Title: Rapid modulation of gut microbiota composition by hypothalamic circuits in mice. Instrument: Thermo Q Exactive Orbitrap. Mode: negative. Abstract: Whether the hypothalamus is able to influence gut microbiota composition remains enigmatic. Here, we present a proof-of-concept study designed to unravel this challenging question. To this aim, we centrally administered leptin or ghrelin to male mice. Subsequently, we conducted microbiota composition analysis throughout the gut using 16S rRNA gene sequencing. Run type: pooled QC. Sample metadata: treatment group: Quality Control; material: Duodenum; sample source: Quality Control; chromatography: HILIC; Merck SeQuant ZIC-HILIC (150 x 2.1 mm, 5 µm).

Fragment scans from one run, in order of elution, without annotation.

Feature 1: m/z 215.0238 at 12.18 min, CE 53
60.959 8
80.966 100
85.030 8
85.038 7
91.072 7
91.993 21
114.946 8

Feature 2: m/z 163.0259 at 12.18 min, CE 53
51.328 54
52.395 66
64.160 72
91.990 100
106.590 79
109.208 74
114.035 69
118.369 79
151.468 79
157.623 77

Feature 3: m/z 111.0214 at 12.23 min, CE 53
71.067 4
78.959 100
80.073 5
81.037 5
82.954 5
91.993 16
97.994 5
111.021 13

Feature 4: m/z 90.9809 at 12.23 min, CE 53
55.614 79
58.342 96
61.759 95
80.200 100
86.235 93
86.380 90

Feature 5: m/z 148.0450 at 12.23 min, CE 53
50.651 73
56.084 82
56.431 71
57.760 76
66.460 80
67.420 86
86.851 100
104.358 81
133.705 99

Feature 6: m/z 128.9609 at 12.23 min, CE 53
56.200 15
58.284 16
65.922 17
68.450 18
84.944 100
91.993 34

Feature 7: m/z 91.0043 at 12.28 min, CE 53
55.382 73
56.616 90
72.820 73
73.029 100
74.777 79
89.471 83

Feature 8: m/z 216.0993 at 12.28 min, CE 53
53.964 26
70.879 24
88.041 100
91.990 33
204.206 26
216.100 78

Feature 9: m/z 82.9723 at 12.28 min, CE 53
62.967 82
64.938 75
66.959 100

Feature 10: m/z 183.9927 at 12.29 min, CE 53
68.996 100
69.999 34
77.685 6
113.990 17
116.734 7
134.327 6

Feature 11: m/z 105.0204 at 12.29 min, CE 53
59.014 100
61.399 15
74.153 14
88.320 15
91.416 19
94.193 16
96.251 15
105.020 34

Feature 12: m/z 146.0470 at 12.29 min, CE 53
52.473 38
58.372 37
73.758 39
78.430 43
98.869 48
102.057 100
128.036 45

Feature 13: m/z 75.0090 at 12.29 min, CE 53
58.841 8
75.009 100

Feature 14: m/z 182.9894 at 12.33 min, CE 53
68.996 100
112.987 25

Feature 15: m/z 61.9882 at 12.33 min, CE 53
61.988 100

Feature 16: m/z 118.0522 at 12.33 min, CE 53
72.009 46
74.025 100
91.991 15
111.915 8
118.053 30

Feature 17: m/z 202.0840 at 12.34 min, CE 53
88.041 100
91.993 44
98.026 16
113.037 28
143.140 15
148.898 15

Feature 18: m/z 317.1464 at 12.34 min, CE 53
65.025 27
77.961 29
88.041 100
91.991 78
101.073 62
193.083 31
273.121 43
317.147 38

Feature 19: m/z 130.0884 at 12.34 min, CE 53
61.988 100
88.041 50
91.992 17
122.860 12
130.089 28

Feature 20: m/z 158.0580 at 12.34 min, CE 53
61.988 90
96.055 18
112.053 100
142.928 24
143.833 19
146.978 19

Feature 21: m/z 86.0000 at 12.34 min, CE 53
61.153 15
63.068 17
63.825 14
66.964 14
69.623 14
86.000 100

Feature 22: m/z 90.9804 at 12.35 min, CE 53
53.453 91
57.036 87
59.029 81
74.190 92
88.437 100

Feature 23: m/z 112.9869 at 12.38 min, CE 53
68.996 100
112.987 4

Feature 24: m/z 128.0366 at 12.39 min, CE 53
74.895 15
91.991 21
120.000 17
123.114 19
128.037 100

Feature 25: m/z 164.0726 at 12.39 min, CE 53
60.892 21
75.965 22
91.991 100
147.049 26

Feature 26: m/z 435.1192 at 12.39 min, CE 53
91.989 42
91.993 44
128.037 60
165.185 32
308.938 31
435.121 100

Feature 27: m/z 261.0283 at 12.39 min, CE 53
59.014 100
71.014 41
80.966 74
85.906 32

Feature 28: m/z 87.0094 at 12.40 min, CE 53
53.258 76
55.636 86
73.076 89
87.010 100

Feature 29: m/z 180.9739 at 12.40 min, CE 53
66.022 76
78.950 69
91.990 100
92.026 85

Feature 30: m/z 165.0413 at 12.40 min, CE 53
62.215 77
69.866 73
71.130 82
71.269 94
75.009 95
91.992 88
154.336 100
